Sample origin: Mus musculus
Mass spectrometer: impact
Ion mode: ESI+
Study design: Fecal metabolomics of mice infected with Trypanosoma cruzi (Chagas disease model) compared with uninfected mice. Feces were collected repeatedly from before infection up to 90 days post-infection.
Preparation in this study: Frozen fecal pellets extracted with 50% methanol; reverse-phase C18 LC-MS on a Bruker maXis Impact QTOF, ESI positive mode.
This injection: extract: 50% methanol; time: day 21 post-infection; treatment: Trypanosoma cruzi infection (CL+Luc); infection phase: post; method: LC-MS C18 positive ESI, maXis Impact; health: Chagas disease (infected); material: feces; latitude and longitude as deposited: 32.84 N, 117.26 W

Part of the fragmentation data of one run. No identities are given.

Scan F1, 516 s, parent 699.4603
89.0654 = 51
117.0974 = 62
133.0904 = 50
157.1081 = 45
175.1374 = 48
177.1184 = 40
233.1771 = 39
389.2511 = 70
447.2643 = 41
639.4359 = 44
639.7599 = 43
697.0932 = 48
697.4146 = 65
699.4596 = 1000

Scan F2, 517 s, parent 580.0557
103.0450 = 323
117.0977 = 458
175.1353 = 294
313.2016 = 300
363.1619 = 215
371.2424 = 288
389.2576 = 446
390.2595 = 235
429.2845 = 250
505.3378 = 213
576.7108 = 665
577.0464 = 1000
577.2872 = 233
577.3802 = 559

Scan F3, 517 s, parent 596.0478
87.0487 = 70
89.0656 = 65
95.0919 = 88
109.1057 = 68
117.0974 = 156
133.0913 = 150
279.2342 = 85
313.2005 = 63
371.2443 = 62
389.2570 = 63
407.1900 = 99
447.2956 = 217
563.3832 = 60
596.0482 = 1000

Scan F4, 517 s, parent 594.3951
117.0964 = 142
133.0914 = 93
175.1374 = 148
261.2233 = 102
279.2366 = 187
389.2540 = 85
447.3010 = 124
505.3326 = 134
563.3788 = 102
591.0399 = 97
591.3840 = 1000
591.7177 = 790
592.0530 = 504
592.3901 = 257

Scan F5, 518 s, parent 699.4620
117.0968 = 75
175.1384 = 32
233.1813 = 29
331.2108 = 29
389.2556 = 40
447.2599 = 29
447.2950 = 37
505.3328 = 38
621.3799 = 49
639.4256 = 36
670.9598 = 29
697.0893 = 43
697.4150 = 35
699.4612 = 1000

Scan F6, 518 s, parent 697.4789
117.0956 = 1000
133.0906 = 433
157.1273 = 367
175.1379 = 916
233.1822 = 353
389.2191 = 455
389.2560 = 427
447.2585 = 507
447.2919 = 387
505.3339 = 415
639.4186 = 605
670.4520 = 309
670.9592 = 355
690.4294 = 361

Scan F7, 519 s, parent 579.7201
117.0929 = 126
175.1362 = 80
299.1461 = 69
313.2021 = 114
331.2112 = 112
363.1607 = 113
389.2519 = 91
447.2967 = 170
505.3362 = 97
562.3696 = 66
576.7131 = 1000
577.0475 = 729
577.3847 = 505
577.7158 = 114

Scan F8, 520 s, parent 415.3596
123.0854 = 58
151.0802 = 1000
152.0840 = 144
163.1146 = 30
177.0951 = 33
191.1100 = 125
205.1240 = 28
222.9105 = 28
413.2829 = 25

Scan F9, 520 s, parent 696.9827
87.0508 = 322
117.0967 = 1000
175.1373 = 708
233.1815 = 631
389.2569 = 441
447.2601 = 399
447.2926 = 516
621.3760 = 505
639.4307 = 450
639.7578 = 424
670.4619 = 380
679.4207 = 412
693.4720 = 911
694.4529 = 452

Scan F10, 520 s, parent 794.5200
87.0501 = 32
99.0854 = 41
117.0968 = 94
157.1258 = 43
175.1385 = 62
186.1287 = 46
233.1826 = 34
389.2499 = 42
447.2921 = 43
505.3354 = 29
563.3768 = 44
637.3781 = 40
753.4602 = 31
794.5228 = 1000

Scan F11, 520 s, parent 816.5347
99.0848 = 57
115.0818 = 43
117.0953 = 102
157.1125 = 39
175.1384 = 85
186.1278 = 51
389.2496 = 50
447.2953 = 56
505.3349 = 48
623.3596 = 32
681.4002 = 41
739.4508 = 58
797.4879 = 30
816.5345 = 1000

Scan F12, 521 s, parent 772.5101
99.0849 = 31
103.0461 = 32
108.0920 = 32
117.0963 = 98
157.1082 = 44
157.1243 = 36
175.1382 = 82
331.2172 = 28
389.2517 = 43
447.2947 = 40
505.3414 = 35
709.4297 = 38
767.4768 = 36
772.5087 = 1000

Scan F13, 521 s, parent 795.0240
99.0859 = 48
117.0966 = 125
157.1271 = 86
175.1370 = 96
186.1275 = 47
233.1782 = 43
331.2093 = 45
389.2491 = 70
447.2963 = 45
579.3344 = 38
753.4518 = 45
791.8492 = 34
792.5095 = 40
795.0223 = 1000

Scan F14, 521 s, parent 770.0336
108.0910 = 268
117.0966 = 1000
137.1114 = 270
175.1388 = 811
186.1288 = 576
233.1778 = 428
389.2561 = 443
447.2950 = 451
505.3394 = 418
535.3121 = 350
593.3522 = 297
651.3909 = 377
766.5159 = 350
767.4710 = 338

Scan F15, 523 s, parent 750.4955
99.0861 = 34
103.0449 = 44
117.0964 = 80
175.1370 = 56
389.2536 = 40
491.2860 = 32
505.3363 = 33
665.4075 = 38
723.4554 = 34
747.4840 = 147
747.8235 = 134
748.1575 = 81
748.4894 = 37
750.4942 = 1000

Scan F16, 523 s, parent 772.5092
99.0868 = 68
115.0816 = 46
117.0968 = 118
157.1268 = 47
175.1371 = 76
233.1799 = 48
389.2538 = 59
447.2948 = 82
505.3349 = 42
518.3503 = 35
563.3777 = 45
709.4252 = 30
767.4854 = 30
772.5090 = 1000

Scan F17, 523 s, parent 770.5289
99.0862 = 318
115.0821 = 301
117.0968 = 1000
157.1276 = 254
175.1370 = 565
233.1783 = 365
331.2180 = 214
361.1888 = 183
389.2554 = 323
447.2919 = 226
477.2658 = 197
593.3493 = 196
621.4202 = 203
767.4738 = 265

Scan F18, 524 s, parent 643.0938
117.0966 = 106
133.0891 = 74
175.1360 = 97
389.2503 = 75
505.3372 = 97
585.4017 = 56
621.4232 = 90
639.7383 = 93
640.0864 = 834
640.4180 = 1000
640.7531 = 465
640.9233 = 57
641.0881 = 253
641.4323 = 380

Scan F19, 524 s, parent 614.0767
87.0504 = 235
99.0850 = 175
103.0460 = 172
117.0958 = 326
175.1370 = 198
389.2457 = 187
447.2962 = 232
505.3380 = 203
563.3765 = 219
581.3140 = 215
610.7372 = 681
611.0703 = 1000
611.3985 = 566
611.7395 = 187

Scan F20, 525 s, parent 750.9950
99.0847 = 48
117.0962 = 113
157.1257 = 57
175.1385 = 63
233.1791 = 44
389.2509 = 44
491.2894 = 49
607.3604 = 48
665.4108 = 44
747.4857 = 143
747.8148 = 177
748.1562 = 102
748.4879 = 99
750.9975 = 1000

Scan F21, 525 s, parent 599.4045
117.0977 = 629
133.0918 = 481
175.1376 = 276
233.1808 = 274
313.2036 = 276
331.2120 = 535
389.2539 = 436
425.2580 = 288
447.2939 = 634
505.3456 = 420
596.0453 = 297
596.3854 = 1000
596.7240 = 730
596.8884 = 369

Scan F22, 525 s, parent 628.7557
115.0808 = 90
117.0957 = 271
175.1379 = 157
331.1067 = 122
371.2387 = 99
389.2517 = 182
447.2970 = 192
570.7192 = 144
571.0569 = 104
625.4076 = 804
625.7470 = 1000
626.0767 = 604
626.4135 = 415
626.7371 = 81

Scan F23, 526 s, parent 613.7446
87.0515 = 133
117.0965 = 232
175.1366 = 145
313.2017 = 177
331.2169 = 137
389.2520 = 355
407.1885 = 142
447.2915 = 293
505.3360 = 210
581.3191 = 163
610.7322 = 1000
611.0694 = 792
611.4014 = 516
611.7403 = 273

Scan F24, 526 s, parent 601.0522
117.0961 = 134
175.1371 = 80
313.2046 = 87
331.2090 = 83
363.1618 = 80
371.2350 = 53
389.2556 = 173
421.2086 = 54
425.2410 = 54
447.2963 = 133
454.2679 = 59
483.2914 = 70
505.3397 = 74
601.0535 = 1000

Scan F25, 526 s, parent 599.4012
99.0864 = 229
117.0963 = 266
175.1372 = 318
313.2010 = 236
331.2088 = 285
363.1611 = 317
389.2552 = 532
447.2977 = 299
505.3301 = 255
563.3765 = 294
596.0618 = 692
596.3932 = 1000
596.7300 = 812
597.0493 = 270

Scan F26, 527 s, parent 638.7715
117.0971 = 1000
133.0916 = 503
157.1282 = 407
175.1356 = 796
177.1167 = 341
233.1765 = 316
331.2102 = 565
389.2552 = 794
447.2945 = 929
505.3399 = 590
539.3065 = 371
563.3702 = 423
621.4138 = 359
637.0688 = 387

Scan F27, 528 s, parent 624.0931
87.0500 = 137
117.0961 = 286
133.0940 = 182
157.1290 = 168
175.1383 = 311
313.2018 = 169
331.2121 = 156
389.2533 = 375
447.2936 = 271
505.3401 = 124
540.0082 = 132
563.3798 = 136
621.4195 = 301
622.0295 = 1000

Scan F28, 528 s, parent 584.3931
117.0961 = 31
271.1465 = 22
299.1422 = 1000
300.1461 = 186
301.1563 = 54
389.2528 = 23
447.2971 = 33
505.3362 = 26
581.3899 = 45
581.7151 = 43
582.0524 = 26
582.3680 = 157
582.8696 = 91

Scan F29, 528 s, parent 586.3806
117.0968 = 26
175.1368 = 23
299.1424 = 1000
300.1461 = 169
301.1533 = 37
313.2026 = 20
389.2542 = 36
447.2950 = 24
505.3344 = 28
582.8707 = 33
583.3655 = 30
586.3771 = 250

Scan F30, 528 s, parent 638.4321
117.0966 = 700
133.0921 = 441
175.1369 = 361
177.1162 = 472
389.2550 = 714
447.2952 = 617
505.3307 = 485
563.3741 = 366
597.3465 = 326
621.4127 = 485
634.7422 = 330
635.0751 = 1000
635.4040 = 965
635.7347 = 273

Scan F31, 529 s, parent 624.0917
117.0965 = 359
133.0908 = 142
175.1377 = 130
313.2015 = 106
331.2133 = 127
371.2496 = 175
389.2503 = 295
447.2954 = 247
505.3332 = 184
563.3830 = 115
621.0617 = 165
621.4153 = 215
622.0313 = 1000
622.4250 = 182

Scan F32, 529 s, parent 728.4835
115.0808 = 37
117.0594 = 56
117.0967 = 61
175.1388 = 84
233.1770 = 44
389.2513 = 44
447.2668 = 40
447.2939 = 49
505.3313 = 34
563.3798 = 39
679.4313 = 37
699.9882 = 29
703.4597 = 34
728.4825 = 1000

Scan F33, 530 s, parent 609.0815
117.0967 = 1000
175.1359 = 589
309.1221 = 491
331.2084 = 473
389.2501 = 684
393.2160 = 540
411.7484 = 409
447.2883 = 998
469.2930 = 417
505.3359 = 617
563.3871 = 519
567.3370 = 442
605.7180 = 385
606.4103 = 465

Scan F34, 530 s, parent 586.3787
299.1425 = 1000
300.1459 = 170
301.1545 = 47
389.2515 = 28
447.2935 = 21
505.3321 = 24
582.8658 = 31
583.3696 = 23
586.3782 = 149

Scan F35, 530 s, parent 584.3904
175.1369 = 25
299.1426 = 1000
300.1466 = 161
389.2543 = 24
447.2965 = 26
581.3842 = 92
581.7159 = 88
582.0527 = 42
582.3698 = 96
582.8682 = 45

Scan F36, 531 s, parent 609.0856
87.0499 = 708
115.0802 = 430
117.0963 = 634
133.0924 = 432
233.1787 = 471
309.1288 = 596
313.2017 = 555
389.2539 = 762
393.2117 = 665
447.2946 = 1000
505.3354 = 639
567.3395 = 555
605.7281 = 716
606.0592 = 519

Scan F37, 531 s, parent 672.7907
99.0860 = 47
115.0791 = 47
117.0948 = 90
133.0916 = 70
175.1361 = 74
233.1786 = 53
447.2916 = 54
614.7467 = 53
615.0799 = 104
621.4205 = 56
669.4401 = 184
669.9516 = 181
670.4578 = 1000
670.9594 = 737

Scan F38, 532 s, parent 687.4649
87.0512 = 521
117.0953 = 1000
133.0911 = 805
175.1381 = 765
177.1165 = 649
233.1795 = 530
447.2899 = 729
505.3340 = 481
563.3761 = 543
629.4183 = 492
629.7607 = 964
630.0916 = 774
684.4343 = 631
685.4474 = 503

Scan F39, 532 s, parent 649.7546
89.0647 = 112
115.0814 = 127
117.0955 = 202
133.0906 = 92
175.1380 = 134
177.1141 = 89
233.1780 = 81
389.2491 = 94
419.2641 = 65
447.2960 = 117
505.3389 = 106
621.4194 = 69
647.4325 = 97
649.7520 = 1000

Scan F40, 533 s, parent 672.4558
87.0508 = 77
99.0865 = 89
117.0979 = 159
133.0930 = 153
175.1389 = 125
177.1175 = 70
447.2924 = 114
505.3357 = 78
563.3785 = 85
615.0796 = 66
669.4421 = 297
669.7634 = 95
669.9533 = 190
670.4568 = 1000

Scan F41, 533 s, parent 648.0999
117.0958 = 230
133.0928 = 109
233.1786 = 136
389.2578 = 185
447.3007 = 114
505.3332 = 135
563.3777 = 124
590.3979 = 105
621.4241 = 93
644.7565 = 570
645.0909 = 1000
645.4262 = 595
645.7620 = 375
646.0994 = 91

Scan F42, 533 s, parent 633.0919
117.0975 = 683
133.0927 = 330
175.1379 = 370
331.1055 = 851
332.1079 = 707
343.1099 = 430
389.2587 = 292
407.1931 = 326
447.2918 = 366
505.3400 = 418
630.0751 = 1000
630.4149 = 861
630.7453 = 498
631.3975 = 385

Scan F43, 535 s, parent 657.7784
89.0645 = 585
115.0823 = 783
117.0975 = 992
133.0907 = 872
175.1379 = 1000
177.1168 = 727
313.1979 = 504
389.2567 = 610
447.2999 = 666
505.3357 = 941
563.3768 = 780
654.7521 = 610
655.0912 = 872
655.4375 = 685

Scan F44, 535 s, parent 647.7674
99.0871 = 111
117.0958 = 201
157.1279 = 102
175.1387 = 147
389.2542 = 108
447.2966 = 164
505.3355 = 100
563.3762 = 89
590.0692 = 153
590.4051 = 151
644.7584 = 1000
645.0905 = 889
645.4257 = 789
645.7608 = 331

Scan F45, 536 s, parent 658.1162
99.0866 = 580
115.0814 = 350
117.0963 = 1000
133.0904 = 322
175.1371 = 402
233.1779 = 235
313.1977 = 247
389.2524 = 487
447.2944 = 549
505.3387 = 507
520.3200 = 233
600.0691 = 252
621.4189 = 335
655.4008 = 290

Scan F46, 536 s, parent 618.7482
115.0800 = 326
117.0971 = 899
157.1290 = 280
175.1372 = 431
331.2131 = 294
371.2463 = 340
389.2540 = 475
447.2932 = 373
505.3390 = 410
563.3756 = 354
595.3284 = 301
615.4024 = 904
615.7367 = 1000
616.0764 = 861

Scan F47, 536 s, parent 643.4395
89.0651 = 541
117.0959 = 1000
133.0913 = 488
157.1246 = 543
175.1367 = 870
233.1779 = 382
371.2477 = 360
389.2530 = 483
447.2944 = 475
505.3373 = 430
563.3758 = 448
611.3606 = 378
621.4240 = 419
640.4191 = 512

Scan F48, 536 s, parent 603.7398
87.0504 = 586
117.0964 = 676
133.0908 = 353
175.1385 = 649
313.2010 = 382
371.2455 = 373
389.2505 = 1000
432.2552 = 335
447.2919 = 870
505.3365 = 452
563.3823 = 488
600.7259 = 555
601.0632 = 620
601.3873 = 508

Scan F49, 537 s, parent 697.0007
87.0492 = 279
108.0912 = 231
117.0965 = 1000
157.1267 = 256
175.1378 = 583
233.1793 = 498
313.2000 = 259
389.2529 = 519
447.2939 = 728
448.2970 = 249
505.3332 = 482
563.3811 = 365
621.4192 = 387
679.4544 = 339

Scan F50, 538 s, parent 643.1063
115.0804 = 277
117.0967 = 1000
133.0901 = 296
175.1390 = 645
233.1784 = 198
389.2541 = 529
437.2389 = 231
447.2955 = 482
505.3358 = 329
563.3725 = 313
611.3638 = 241
621.4196 = 236
640.0919 = 288
640.4164 = 308

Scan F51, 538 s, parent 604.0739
87.0494 = 733
103.0454 = 519
117.0968 = 584
133.0914 = 537
175.1370 = 629
389.2516 = 974
403.2434 = 444
447.2960 = 638
505.3375 = 920
563.3724 = 490
600.7258 = 1000
601.0650 = 947
601.4034 = 897
601.7422 = 447

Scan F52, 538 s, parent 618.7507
87.0497 = 96
115.0795 = 73
117.0962 = 301
175.1369 = 88
363.1660 = 87
389.2516 = 163
396.2296 = 78
447.2916 = 158
505.3308 = 92
563.3715 = 95
615.4044 = 777
615.7426 = 1000
616.0781 = 319
616.4064 = 226

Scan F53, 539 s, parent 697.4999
117.0965 = 1000
157.1278 = 448
175.1379 = 620
233.1775 = 413
331.2107 = 391
389.2542 = 603
447.2952 = 696
505.3339 = 722
563.3785 = 599
621.4183 = 659
679.4591 = 374
693.7897 = 803
694.1271 = 1000
694.4531 = 549

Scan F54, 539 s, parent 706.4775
87.0495 = 609
99.0856 = 781
115.0809 = 457
117.0963 = 1000
133.0899 = 917
157.1275 = 528
175.1376 = 914
177.1156 = 521
233.1782 = 791
377.2155 = 483
648.7718 = 479
649.1078 = 574
703.1076 = 503
703.4538 = 699

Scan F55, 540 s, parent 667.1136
89.0653 = 335
99.0856 = 452
117.0966 = 785
133.0907 = 458
157.1286 = 538
175.1351 = 729
447.2944 = 411
605.0774 = 353
645.0982 = 452
664.0955 = 458
664.4340 = 1000
664.7634 = 576
665.0710 = 656
665.4197 = 378

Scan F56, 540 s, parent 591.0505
117.0968 = 96
175.1367 = 191
299.1476 = 231
300.1460 = 224
301.1581 = 568
302.1645 = 249
313.2029 = 130
331.2143 = 88
371.2457 = 101
389.2546 = 261
447.2968 = 165
505.3474 = 98
526.3326 = 103
591.0530 = 1000

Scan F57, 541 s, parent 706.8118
89.0649 = 443
99.0849 = 356
115.0829 = 416
117.0955 = 1000
133.0903 = 916
144.0820 = 461
175.1375 = 595
177.1167 = 382
233.1778 = 461
447.2901 = 539
648.7764 = 477
649.1032 = 662
703.4556 = 526
703.7922 = 372

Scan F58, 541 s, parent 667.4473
87.0506 = 375
103.0460 = 423
115.0801 = 361
117.0962 = 786
133.0907 = 376
175.1385 = 357
233.1794 = 699
447.2927 = 428
505.3338 = 406
621.4161 = 378
664.1031 = 716
664.4424 = 1000
664.7735 = 394
665.4228 = 473

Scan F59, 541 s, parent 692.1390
99.0860 = 424
115.0811 = 352
117.0962 = 1000
133.0912 = 518
157.1266 = 358
175.1386 = 609
177.1174 = 295
447.2929 = 402
505.3322 = 460
563.3755 = 317
634.0961 = 298
688.7820 = 392
689.1113 = 477
689.4459 = 351

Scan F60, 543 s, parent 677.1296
89.0657 = 471
99.0858 = 628
115.0817 = 451
117.0967 = 1000
133.0911 = 591
157.1274 = 477
175.1377 = 720
177.1155 = 604
233.1786 = 440
389.2515 = 379
447.2875 = 371
619.4183 = 435
674.0990 = 680
674.4421 = 761

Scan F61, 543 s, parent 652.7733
99.0841 = 409
103.0460 = 431
117.0958 = 1000
133.0914 = 357
157.1272 = 456
175.1370 = 552
389.2565 = 409
447.2988 = 778
563.3762 = 437
649.4233 = 607
649.7565 = 857
650.0936 = 754
650.4093 = 447
650.7414 = 355

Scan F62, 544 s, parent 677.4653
87.0508 = 529
89.0678 = 363
99.0864 = 552
115.0811 = 494
117.0962 = 1000
133.0912 = 860
157.1311 = 442
175.1385 = 824
177.1194 = 612
233.1809 = 378
389.2561 = 345
447.2953 = 492
505.3283 = 485
674.4480 = 763

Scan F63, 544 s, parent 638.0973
87.0498 = 1000
99.0869 = 285
117.0961 = 581
175.1373 = 401
313.2062 = 254
389.2512 = 236
447.2965 = 398
563.3776 = 265
621.4181 = 232
635.0860 = 506
635.1521 = 958
635.4152 = 273
635.7216 = 272
636.1475 = 524

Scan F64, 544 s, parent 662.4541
99.0862 = 287
115.0811 = 295
117.0968 = 795
133.0899 = 655
144.0826 = 272
157.1268 = 353
175.1379 = 601
177.1188 = 282
389.2530 = 408
447.2910 = 393
659.4337 = 1000
659.6928 = 287
659.7723 = 568
660.1045 = 409

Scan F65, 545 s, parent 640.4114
87.0503 = 183
117.0956 = 101
175.1384 = 69
389.2539 = 55
447.2948 = 59
505.3421 = 68
615.4014 = 59
617.9142 = 55
621.4194 = 97
637.4293 = 98
637.6865 = 150
637.9361 = 120
638.7136 = 69
640.4126 = 1000

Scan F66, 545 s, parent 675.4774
89.0667 = 415
99.0861 = 479
117.0966 = 1000
133.0902 = 932
144.0810 = 390
175.1379 = 512
177.1174 = 388
233.1789 = 516
447.2976 = 598
672.4107 = 510
672.7403 = 467
673.0741 = 392
673.4348 = 518
673.7608 = 580

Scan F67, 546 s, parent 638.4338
87.0502 = 1000
99.0863 = 525
117.0966 = 992
157.1267 = 362
175.1370 = 733
233.1767 = 395
363.1656 = 373
371.2396 = 348
389.2532 = 524
447.2973 = 578
505.3418 = 520
563.3729 = 438
635.0882 = 877
635.4166 = 559

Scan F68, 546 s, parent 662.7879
87.0506 = 467
115.0800 = 442
117.0971 = 1000
133.0920 = 690
157.1284 = 536
175.1375 = 769
233.1779 = 771
389.2536 = 463
447.2969 = 571
505.3312 = 526
621.4122 = 408
659.4363 = 714
659.6922 = 621
659.7586 = 546

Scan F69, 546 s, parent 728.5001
87.0493 = 32
117.0962 = 89
157.1283 = 34
175.1375 = 75
233.1797 = 36
313.2013 = 39
389.2538 = 60
447.2941 = 73
505.3372 = 80
563.3807 = 53
621.4258 = 57
679.4630 = 56
725.4597 = 30
728.5005 = 1000

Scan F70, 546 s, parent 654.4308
117.0964 = 188
133.0910 = 72
157.1261 = 55
166.0958 = 52
175.1365 = 96
177.1201 = 57
389.2480 = 71
429.2790 = 57
447.2946 = 139
505.3051 = 80
505.3357 = 119
563.3793 = 57
621.4203 = 77
654.4231 = 1000

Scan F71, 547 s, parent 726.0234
117.0968 = 1000
157.1273 = 365
175.1382 = 907
186.1280 = 365
233.1783 = 593
331.2105 = 463
389.2524 = 632
447.2944 = 735
505.3365 = 694
563.3793 = 463
621.4184 = 412
722.8130 = 606
723.1427 = 691
723.4734 = 448

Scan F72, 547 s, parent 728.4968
117.0963 = 100
157.1081 = 29
157.1273 = 32
175.1371 = 64
186.1275 = 47
233.1795 = 40
313.2018 = 25
389.2519 = 79
447.2950 = 100
505.3341 = 80
563.3795 = 62
621.4183 = 55
679.4617 = 44
728.4987 = 1000

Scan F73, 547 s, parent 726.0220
99.0860 = 343
117.0959 = 1000
157.1087 = 319
175.1378 = 632
233.1784 = 478
389.2519 = 498
447.2941 = 583
505.3359 = 443
563.3813 = 342
621.4161 = 337
679.4612 = 340
722.7990 = 383
723.1356 = 344
723.4722 = 284

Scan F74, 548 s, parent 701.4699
87.0494 = 148
115.0790 = 143
117.0967 = 365
133.0911 = 211
157.1261 = 148
175.1370 = 230
177.1138 = 127
678.7894 = 172
679.1126 = 137
679.4432 = 237
698.4603 = 310
698.9741 = 151
699.1113 = 163
699.4745 = 1000

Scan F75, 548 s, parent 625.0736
87.0499 = 70
117.0969 = 164
157.1079 = 84
175.1394 = 89
313.2017 = 74
331.2142 = 59
377.1800 = 78
389.2517 = 189
447.2938 = 215
505.3365 = 131
563.3710 = 83
621.4164 = 93
622.0357 = 200
625.0751 = 1000

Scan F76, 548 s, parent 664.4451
87.0505 = 70
99.0859 = 72
117.0962 = 121
133.0917 = 77
175.1355 = 79
371.2446 = 63
389.2522 = 144
433.2663 = 56
447.2934 = 153
505.3383 = 139
621.4160 = 62
661.4196 = 70
662.3974 = 68
664.4389 = 1000

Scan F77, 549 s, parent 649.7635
87.0507 = 71
89.0672 = 82
99.0853 = 75
115.0802 = 73
117.0960 = 157
175.1375 = 127
177.1177 = 61
389.2553 = 117
447.2915 = 151
505.3333 = 140
563.3735 = 91
646.7383 = 78
647.4208 = 71
649.7650 = 1000

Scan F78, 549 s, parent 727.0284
99.0860 = 358
117.0967 = 970
133.0910 = 286
157.1271 = 346
175.1371 = 815
186.1280 = 354
233.1789 = 505
331.2124 = 302
389.2530 = 693
447.2939 = 1000
505.3359 = 921
563.3769 = 678
621.4209 = 513
679.4589 = 426

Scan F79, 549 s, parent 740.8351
87.0503 = 240
99.0860 = 323
117.0958 = 1000
133.0918 = 457
157.1270 = 277
175.1381 = 489
233.1771 = 278
389.2529 = 244
438.2872 = 262
467.3092 = 264
496.3284 = 240
563.3746 = 342
679.4666 = 267
737.4978 = 325

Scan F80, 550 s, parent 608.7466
87.0505 = 372
117.0977 = 636
158.0780 = 369
175.1360 = 602
233.1773 = 346
331.2108 = 390
389.2534 = 794
447.2901 = 660
505.3377 = 750
563.3653 = 472
605.4031 = 863
605.7376 = 1000
606.0732 = 630
606.4038 = 443

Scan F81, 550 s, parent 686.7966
99.0863 = 470
115.0804 = 358
117.0944 = 674
133.0920 = 470
175.1372 = 656
664.1089 = 412
664.4396 = 484
683.4471 = 812
683.7782 = 800
683.9471 = 426
684.4453 = 558
684.7690 = 460
684.9603 = 867
685.2117 = 1000

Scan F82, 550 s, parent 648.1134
87.0498 = 397
99.0872 = 401
115.0804 = 371
117.0959 = 1000
133.0907 = 513
175.1387 = 470
331.2101 = 395
389.2530 = 870
447.2919 = 752
505.3342 = 653
563.3750 = 507
621.4182 = 596
625.3813 = 432
644.7543 = 518

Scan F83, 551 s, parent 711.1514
87.0507 = 327
115.0810 = 453
117.0969 = 1000
133.0917 = 531
157.1277 = 337
175.1377 = 674
177.1171 = 370
505.3384 = 260
653.4309 = 288
707.4615 = 494
707.7993 = 571
708.1318 = 704
708.4606 = 495
708.8054 = 395

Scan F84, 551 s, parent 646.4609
117.0959 = 503
157.1267 = 350
175.1365 = 440
313.2036 = 261
389.2554 = 361
393.2125 = 370
447.2944 = 466
505.3294 = 351
563.3789 = 452
621.4188 = 375
643.3974 = 340
644.0844 = 1000
644.4227 = 818
644.7519 = 932

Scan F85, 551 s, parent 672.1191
117.0962 = 199
157.1260 = 104
447.2946 = 109
505.3351 = 103
563.3823 = 78
646.4314 = 85
649.4335 = 88
668.7587 = 74
669.1018 = 194
669.4332 = 1000
669.7689 = 99
669.9337 = 720
670.0852 = 100
670.4339 = 473

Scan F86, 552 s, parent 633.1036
87.0500 = 362
99.0863 = 344
117.0962 = 968
133.0916 = 373
175.1370 = 578
313.2023 = 325
331.2083 = 369
349.1868 = 360
389.2547 = 557
447.2922 = 1000
505.3337 = 835
563.3778 = 559
629.7498 = 442
630.0833 = 458

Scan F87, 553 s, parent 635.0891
115.0806 = 72
117.0962 = 133
157.1263 = 72
175.1373 = 81
313.2020 = 71
389.2541 = 101
447.2924 = 179
505.3327 = 129
563.3702 = 101
621.4183 = 87
632.1659 = 80
632.4027 = 76
633.3872 = 79
635.0882 = 1000

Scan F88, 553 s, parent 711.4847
89.0657 = 584
99.0852 = 439
115.0803 = 668
117.0958 = 1000
133.0908 = 514
175.1382 = 696
177.1159 = 302
233.1796 = 455
653.7689 = 326
707.7957 = 487
708.1218 = 731
708.4676 = 570
708.7981 = 359
709.4687 = 334

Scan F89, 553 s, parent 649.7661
115.0820 = 92
117.0959 = 147
175.1385 = 93
233.1785 = 70
389.2546 = 130
411.2523 = 67
447.2956 = 187
505.3379 = 111
563.3859 = 113
621.4153 = 92
647.4033 = 95
647.7278 = 113
648.0656 = 77
649.7656 = 1000

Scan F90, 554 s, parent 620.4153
115.0806 = 41
117.0964 = 86
175.1384 = 68
305.1616 = 53
313.2039 = 49
331.2135 = 58
389.2554 = 130
425.2664 = 42
447.2954 = 95
483.3080 = 39
505.3417 = 64
563.3759 = 76
595.3707 = 39
620.4139 = 1000

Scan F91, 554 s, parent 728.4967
115.0811 = 51
117.0966 = 151
133.0907 = 63
175.1376 = 85
233.1787 = 50
389.2510 = 79
447.2953 = 88
505.3355 = 122
563.3782 = 100
621.4200 = 104
725.7757 = 50
726.1066 = 52
726.7808 = 59
728.4978 = 1000
